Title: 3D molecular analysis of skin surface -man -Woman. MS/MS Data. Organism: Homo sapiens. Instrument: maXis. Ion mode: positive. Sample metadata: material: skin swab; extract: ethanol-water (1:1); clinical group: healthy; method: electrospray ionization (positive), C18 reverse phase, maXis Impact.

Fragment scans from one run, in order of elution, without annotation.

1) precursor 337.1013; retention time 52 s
337.1056	999
224.0024	147
211.0985	136
335.1819	123
319.2857	95
281.8235	89

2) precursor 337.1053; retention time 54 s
337.1046	999
227.0482	160
321.3196	143
224.8463	140
92.8910	136
277.0391	112
335.2025	112
122.0446	109
253.0124	106
214.0089	102

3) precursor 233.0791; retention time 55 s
233.0791	999
192.9989	349
131.0849	317
135.0407	284
122.9653	276
174.9542	146
138.0034	106

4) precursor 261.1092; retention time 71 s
261.1086	999
166.9781	531
97.0670	513
182.1238	432
188.9473	369
259.1112	351
130.0886	342
149.0099	315

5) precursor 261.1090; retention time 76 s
261.1112	999
244.0483	333
75.9125	279
245.0038	279
182.9524	272
205.1321	265
219.9253	258
250.9904	231
245.0692	190
259.1149	184

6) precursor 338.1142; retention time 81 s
208.0183	999
294.2229	813
244.9880	745
219.1612	695
211.0897	677
312.9265	677
203.1753	644
255.8410	644
298.9119	644
281.2456	593

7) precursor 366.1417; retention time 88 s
258.0808	999
234.1813	949
221.2258	924
301.2047	924
364.1718	874
280.8319	824
128.8928	725
366.1410	725
339.2816	675
307.8630	600

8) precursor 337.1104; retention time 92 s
337.1062	999
127.1565	205
335.1187	95

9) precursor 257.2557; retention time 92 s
237.2094	999
194.9145	890
199.9906	890
137.9895	869
239.1262	782
174.9859	608
208.9035	521
220.0904	282

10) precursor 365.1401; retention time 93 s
365.1360	999
299.1353	91
229.0859	90
150.0247	83
231.0543	79
342.2463	77
251.1319	71
100.9885	69
314.8728	69
341.1352	69

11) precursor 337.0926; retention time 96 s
244.9881	999
321.3554	829
331.9818	829
247.1674	810
299.9143	735
144.9874	641
303.2671	565
333.0306	527
107.9823	490
289.0972	396

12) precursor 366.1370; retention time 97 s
366.1410	999
251.0881	799
304.9158	585
315.0287	500
361.4386	471
267.1084	457
306.7815	457
349.9493	399
360.7275	342
284.0835	314

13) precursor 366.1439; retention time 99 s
208.9842	999
333.7285	812
329.8239	728
173.1557	708
233.0619	708
279.2001	645
331.3547	645
349.3829	645
307.8563	624

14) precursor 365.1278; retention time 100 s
250.0956	999
283.1148	910
281.8536	892
146.9014	749
178.9257	732
251.1354	714
302.3631	714
229.0712	696
172.9069	660
328.9388	642

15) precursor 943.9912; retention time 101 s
944.0045	999
873.4219	495
618.4666	416
611.6841	398
893.6909	389
592.8837	380
398.9400	318
127.0040	283
750.4894	230
678.1552	221

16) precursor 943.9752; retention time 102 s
532.0966	999
406.8787	976
567.1874	863
329.2208	817
766.7166	681
755.8157	658
533.0198	159

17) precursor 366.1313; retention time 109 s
337.1952	999
98.9766	980
345.1951	845
279.2166	691
237.1084	653
297.2351	615
224.9269	538
349.2451	500
286.0561	365
343.1163	288

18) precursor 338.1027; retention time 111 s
338.1047	999
227.0991	752
212.2421	435
306.8962	435
321.0162	352
104.1004	341
279.1532	306
319.2676	306
333.7462	164
315.1555	82

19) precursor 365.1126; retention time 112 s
292.9471	999
285.2752	873
287.2013	730
304.2449	730
133.0909	698
363.2095	619
294.9605	603
243.0972	539
345.2501	539
205.0462	492

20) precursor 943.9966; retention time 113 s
943.9949	999
510.9293	447
474.0794	306
549.8581	283
592.4376	268
506.8166	261
827.5639	253
554.3665	224
545.8330	216
636.0475	216

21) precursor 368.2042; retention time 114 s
366.1367	999
359.2394	302
361.0752	302
279.1600	293
307.1301	275
230.0844	165

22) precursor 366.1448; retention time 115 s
366.1400	999
337.1365	463
339.1165	367
260.0125	279
220.0697	264
93.0714	250
250.9460	235
348.4160	235
295.1830	228
364.2932	220

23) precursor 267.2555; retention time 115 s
192.9713	999
227.8406	884
163.1527	826
153.0261	788
122.0599	749
226.0236	749
265.1438	730
107.0844	692
200.9628	634
149.1631	557

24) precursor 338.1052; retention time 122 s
338.1039	999
294.2233	425
84.0701	401
242.7876	401
155.8411	385
301.1671	385
319.6702	346
236.8359	315
335.9211	315
254.9190	283

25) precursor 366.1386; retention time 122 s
364.2292	999
325.8707	876
256.2586	815
228.8636	795
296.6900	795
334.0487	754
247.2897	714
243.1040	469
364.1874	367

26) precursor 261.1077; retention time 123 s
261.1096	999
237.0350	474
129.9890	377
245.1098	333
222.8958	259
244.9820	252
201.1804	215
236.9185	207
166.9810	200
259.0476	192

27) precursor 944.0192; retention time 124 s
514.8289	999
761.8796	890
640.7805	869
649.3743	825
805.3398	673
514.7973	630
514.9056	130

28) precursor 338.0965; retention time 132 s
264.9005	999
197.9408	980
218.0633	764
313.1868	686
336.2487	529
295.1554	274
229.9483	255
221.8684	118

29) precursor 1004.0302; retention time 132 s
364.7185	999
959.2784	479
267.1469	325
858.9283	309
736.7780	268
926.9691	260
873.9852	227
1001.0762	219
1001.9013	219
922.0187	211

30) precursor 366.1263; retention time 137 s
349.2848	999
364.3568	980
282.8961	943
284.8545	925
344.2072	814
143.0069	684
195.1195	684
325.1403	666
307.2267	610
345.1754	610

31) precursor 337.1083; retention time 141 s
337.1040	999
298.8979	179
229.0468	146
311.8991	146
142.9501	137
292.1847	134
173.9473	125
248.0755	109
101.1006	106
313.0179	100

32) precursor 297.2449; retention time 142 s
257.2469	999
108.9565	557
125.1311	504
279.2363	424
169.9931	398
154.9675	354
258.2469	336
251.2013	150

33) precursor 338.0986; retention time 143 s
225.9037	999
267.9283	867
276.3335	792
319.2568	792
307.0286	773
281.1418	754
319.1841	717
294.8580	660
174.9304	622
296.1924	603

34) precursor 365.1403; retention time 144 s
365.1377	999
216.9684	125
203.1638	110
135.0522	96
320.8449	94
149.0220	92
145.0950	88
241.0256	86
321.8546	86
203.0702	85

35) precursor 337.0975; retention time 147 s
183.7797	999
313.2542	999
103.0411	915
134.9529	813
251.9908	728
285.2218	711
278.8554	677
224.8761	661
329.1879	644
245.0005	627

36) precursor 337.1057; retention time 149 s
337.1025	999
329.0007	312
164.9171	223
261.9680	201
332.8677	128

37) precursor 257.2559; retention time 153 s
174.1524	999
101.0587	832
101.9510	740
236.8909	666
89.9811	592
255.1413	463
230.0091	444

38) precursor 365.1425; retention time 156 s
230.9938	999
78.0358	981
317.0770	964
163.9748	732
363.2452	678
230.0751	660
122.1500	607
292.2560	482
233.0524	375
317.2329	268

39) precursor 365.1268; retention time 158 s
201.8553	999
123.0117	915
276.0790	816
340.7422	816
348.3230	816
340.9700	782
343.0718	749
304.2590	732
311.8711	732
351.8348	699

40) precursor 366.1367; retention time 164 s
366.1340	999
110.9748	763
188.9201	735
306.7429	624
244.1070	596
210.0556	500
156.8887	471
212.9764	471
282.9035	388
336.0008	319

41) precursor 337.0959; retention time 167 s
136.1136	999
316.1207	965
175.1753	930
273.8642	930
302.2173	827
209.1248	810
313.0036	775
119.9841	758
187.1132	654
242.9514	637

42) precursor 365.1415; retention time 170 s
337.7182	999
342.9284	901
335.6803	627
195.1175	529
306.8548	529
281.8437	118

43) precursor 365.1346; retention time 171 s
365.1344	999
158.9649	137
229.0471	92
311.0073	90
331.0287	90
228.9387	86
165.0754	82
173.1531	80
298.8296	80
325.9927	70

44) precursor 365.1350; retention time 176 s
365.1346	999
258.1862	122
267.8275	117
307.0113	112
323.0915	107
260.2146	77
272.1279	75
210.8150	52
345.7460	30

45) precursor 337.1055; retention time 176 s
337.1062	999
149.0051	222
143.0763	196
207.9551	192
201.0050	183
254.1310	179
169.1662	161
218.9520	153
258.9223	144
277.2244	140

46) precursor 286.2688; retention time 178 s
214.9821	999
244.9969	999
163.1321	816
83.0238	652
129.0621	265
269.2459	184

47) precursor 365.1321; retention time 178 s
365.1351	999
200.7905	100
293.0254	98
251.0781	96
289.9162	94
347.1943	89
135.9070	87
305.2837	85
219.1285	83
149.0657	77

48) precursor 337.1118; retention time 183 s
150.0199	999
278.7077	999
150.9991	953
294.2262	953
335.2095	681
214.1981	136

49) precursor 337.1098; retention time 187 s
322.1945	999
233.2047	775
261.0729	716
266.1107	716
333.8593	656
335.1808	656
79.9139	611
301.9722	611
142.9931	597
244.9819	597

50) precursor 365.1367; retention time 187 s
365.1357	999
245.1875	122
250.1271	113
243.1039	109
90.0812	100
363.2534	98
285.9114	96
216.1077	91
251.9593	87
282.8737	83

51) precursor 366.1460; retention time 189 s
361.7298	999
353.7602	773
325.1161	716
253.1421	547
269.0831	452
270.8458	226
344.0089	113

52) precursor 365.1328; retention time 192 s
365.1365	999
233.0860	126
283.8384	91
317.3466	89
349.8552	78
126.9792	76
339.2082	74
228.9867	72
267.1147	70
304.2590	69

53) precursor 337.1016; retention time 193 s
337.1016	999
263.0058	154
335.1769	127
214.7724	116
215.8823	100
191.9442	66

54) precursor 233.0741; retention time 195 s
233.0776	999
201.0931	458
214.0240	383
96.9046	375
128.0697	333
187.9506	325
130.1026	275
171.0852	258
140.9184	233

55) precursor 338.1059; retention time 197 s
338.1048	999
281.0587	833
215.0555	799
255.1061	783
127.9050	766
179.9440	749
252.0855	749
118.0906	716
183.0302	716
204.2235	650

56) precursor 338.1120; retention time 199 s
338.1088	999
332.8198	424
251.9750	400
255.7742	368
321.3089	360
205.9252	336
319.1931	288
223.1750	280
275.1275	264
282.8970	264

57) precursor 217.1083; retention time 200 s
217.1045	999
215.0349	316
156.9659	300

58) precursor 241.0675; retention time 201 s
241.0698	999
239.0870	692
105.0651	346
221.1455	291
152.9447	274
159.0665	258
188.0919	241
137.0626	236
182.0458	225
177.0480	220

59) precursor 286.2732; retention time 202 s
226.9519	999
194.0010	935
246.8979	893
155.0045	872
284.0192	701
160.9381	532
156.0694	298

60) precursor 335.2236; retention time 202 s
222.8479	999
105.0346	978
218.0134	874
221.1338	874
102.9017	749
170.1566	749
151.0700	728
333.2046	708
249.0450	583
262.9831	500

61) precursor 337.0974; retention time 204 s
148.9928	999
120.0603	610
321.3369	610
192.0762	541
309.8353	513
335.1691	513
320.2282	430
333.6586	389
320.2852	375
261.3135	278

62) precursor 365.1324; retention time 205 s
365.1351	999
211.0692	158
346.7643	152
289.9366	148
327.7878	145
272.9460	131
331.0534	124
180.9893	121
294.8135	114
194.0260	86

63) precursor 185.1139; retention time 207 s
185.1139	999
159.9684	722
141.9643	508
117.9768	464
148.1196	437
165.0956	410
146.0028	392
160.9685	384
157.1355	366
151.0724	285

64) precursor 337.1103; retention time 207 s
277.0719	999
301.9337	872
251.0909	818
144.8842	781
243.2805	781
199.9031	745
268.7598	745
260.1022	636
333.7061	636
246.1043	618

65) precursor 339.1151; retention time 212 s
337.0981	999
226.8618	305
298.0928	225
331.2052	225
339.1159	219
321.1762	201
299.0110	195
336.9677	189
332.7283	146
196.8528	122

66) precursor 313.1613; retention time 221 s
313.1605	999
149.0596	451
189.0922	331
162.0814	308
258.0900	297
105.0348	280
212.8774	274
289.8822	274
107.0491	263
251.1632	257

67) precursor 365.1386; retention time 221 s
365.1350	999
359.3746	198
210.1506	152
317.1760	140
243.0971	137
264.8355	99
323.2127	95
211.0981	80
270.9207	49

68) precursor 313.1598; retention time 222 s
313.1619	999
255.1497	150
294.2048	138
297.0658	133
149.0530	121
220.9911	119
277.9265	119
125.0795	116
311.1428	113
136.8597	110

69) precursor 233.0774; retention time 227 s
233.0780	999
105.0957	260
111.0816	248
164.9880	208
218.2395	167
197.1406	133
160.1259	35

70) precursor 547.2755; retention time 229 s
365.1337	999
366.1368	369
135.0498	236
396.1335	236
543.2869	231
131.0665	207
366.0119	207
367.1319	207
262.8538	202
477.6999	202

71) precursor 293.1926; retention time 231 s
293.1926	999
279.6906	575
280.1804	546
212.0959	458
202.1210	400
211.1193	336
276.9458	327
156.1390	322
102.0875	283
155.0441	283

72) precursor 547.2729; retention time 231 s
365.1320	999
181.0535	311
429.5182	305
366.1503	250
527.5136	244
366.1265	239
172.9746	222
490.0285	222
407.2067	194
367.2848	189

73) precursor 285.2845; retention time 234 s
285.2816	999
247.2547	480
205.2087	472
127.9769	330
168.1864	322
267.7393	315
219.1816	275
283.0172	275
265.1306	228
145.1022	212

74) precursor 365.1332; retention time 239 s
365.1350	999
183.1438	202
309.1523	89
258.9795	73
341.8851	70
301.9817	68
251.0937	65
324.2009	65
339.0425	63
343.3182	63

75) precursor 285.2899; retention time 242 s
143.1096	999
138.1390	981
129.9842	929
131.0051	789
247.2412	789
105.9566	771
189.0349	736
265.1792	666
188.0210	596
283.1211	596

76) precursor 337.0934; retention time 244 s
274.8596	999
160.9910	948
331.9084	847
217.8310	762
279.1927	745
296.9427	728
242.9729	678
227.2127	660
240.1146	660
298.9836	643

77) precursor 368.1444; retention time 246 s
366.1335	999
335.2053	282
365.1422	251
365.7146	183
286.9143	167
345.0869	131
142.8975	94
256.1111	89

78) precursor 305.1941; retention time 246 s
129.0535	999
215.1313	596
147.0649	472
193.9951	403
101.0663	395
289.2011	356
216.1332	341
197.1208	310
287.1810	287
201.1033	279

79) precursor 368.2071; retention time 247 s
366.1418	999
325.2875	248
197.1096	241
321.1367	241
366.2170	241
158.9643	234
301.0241	220
318.9824	200
235.1348	186
169.1943	165

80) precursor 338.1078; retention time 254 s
338.1088	999
114.9772	589
256.0763	510
295.1895	510
151.0968	459
167.0732	459
89.8677	449
181.1232	430
240.0192	410
267.0493	410

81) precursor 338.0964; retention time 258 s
277.7379	999
295.1927	963
253.1385	872
283.0270	854
135.0011	781
220.0959	745
335.2747	654
206.0590	545
257.2528	472
336.2630	418

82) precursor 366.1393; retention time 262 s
366.1352	999
99.0060	399
287.0424	351
172.0203	331
323.9931	324
327.0779	296
257.7925	269
244.8410	241
251.9143	234
252.9579	234

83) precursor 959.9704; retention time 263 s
959.9777	999
657.6913	371
851.2795	355
908.0375	322
846.3969	305
900.6575	297
914.8577	289
744.9196	272
824.0844	272
957.6936	256

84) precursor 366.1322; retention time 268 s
366.1347	999
137.9635	427
362.7101	342
163.0685	309
268.2017	270
323.1804	270
251.1662	263
329.0968	256
276.3431	230
330.3871	230

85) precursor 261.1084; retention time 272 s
261.1082	999
244.2469	130
229.0559	87
231.9053	87
223.1987	77
184.0305	74
228.7939	74
136.9183	71
205.1147	66
202.0505	64

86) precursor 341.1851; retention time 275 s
163.0744	999
339.1065	563
147.9330	413
211.0547	398
229.0768	338
283.1310	338
197.1379	330
283.0171	315
320.0075	315
311.7231	278

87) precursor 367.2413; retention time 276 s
365.1331	999
105.1039	170
180.0079	160
343.0272	124
265.0171	117
326.1429	63
365.1975	63
363.9358	60
362.7028	53

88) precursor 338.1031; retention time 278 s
219.8277	999
224.9089	914
253.0756	880
189.0761	829
205.1348	813
126.1440	779
246.8013	779
336.0411	779
321.3195	762
252.7623	728

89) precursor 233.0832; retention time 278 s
87.8696	999
231.0817	879
205.0150	775
214.0817	620
231.0212	620
179.1466	586
152.1288	568
214.2506	568
138.9591	500
207.0377	482

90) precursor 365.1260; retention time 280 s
330.6915	999
285.9480	878
189.0842	792
337.0851	775
148.8131	706
338.0761	620
303.1211	602
351.1778	602
363.2566	602
249.1675	585

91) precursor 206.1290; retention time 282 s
178.1228	999
179.1196	978
138.1365	935
163.9924	765
179.2155	276
182.1799	128

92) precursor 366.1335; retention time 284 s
343.6909	999
250.8826	935
255.9457	935
275.0478	893
304.1440	871
364.1750	744
323.1877	701
311.1540	638
321.8723	510
363.9167	510

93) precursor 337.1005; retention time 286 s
337.1042	999
186.0397	137
212.0482	137
234.2637	137
299.1531	115
225.1629	104
335.2209	104
290.8971	93
313.9452	88
198.0280	74

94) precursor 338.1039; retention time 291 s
277.1431	999
88.9700	979
189.7800	979
275.9367	960
158.0600	922
322.0725	903
276.9692	884
312.0677	807
230.1566	749
299.1973	672

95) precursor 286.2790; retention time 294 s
213.0777	999
244.9906	999
227.1257	893
194.0841	850
269.2589	850
257.0358	807
131.0026	723
284.2337	489
245.9917	383

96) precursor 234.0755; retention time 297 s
218.7688	999
123.0423	808
112.9859	661
100.0165	602
149.0630	558

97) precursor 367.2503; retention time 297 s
365.1358	999
365.2653	138
303.8138	135
317.7322	135
367.2498	132
305.8746	123
295.0727	111
365.2203	111
348.2217	105
346.7006	97

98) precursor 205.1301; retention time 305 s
205.1295	999
178.1214	336
121.0354	312
164.0134	211
110.9792	195

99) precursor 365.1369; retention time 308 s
365.1345	999
205.9909	110
289.6896	110
359.3979	90
243.0944	88
344.7514	88
185.0067	84
160.9257	82
363.1470	80
188.8819	77

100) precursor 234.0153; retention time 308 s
134.0618	999
136.0580	847
212.0046	745
209.0086	677
152.9474	643
194.0041	593
211.0175	474
116.9557	237
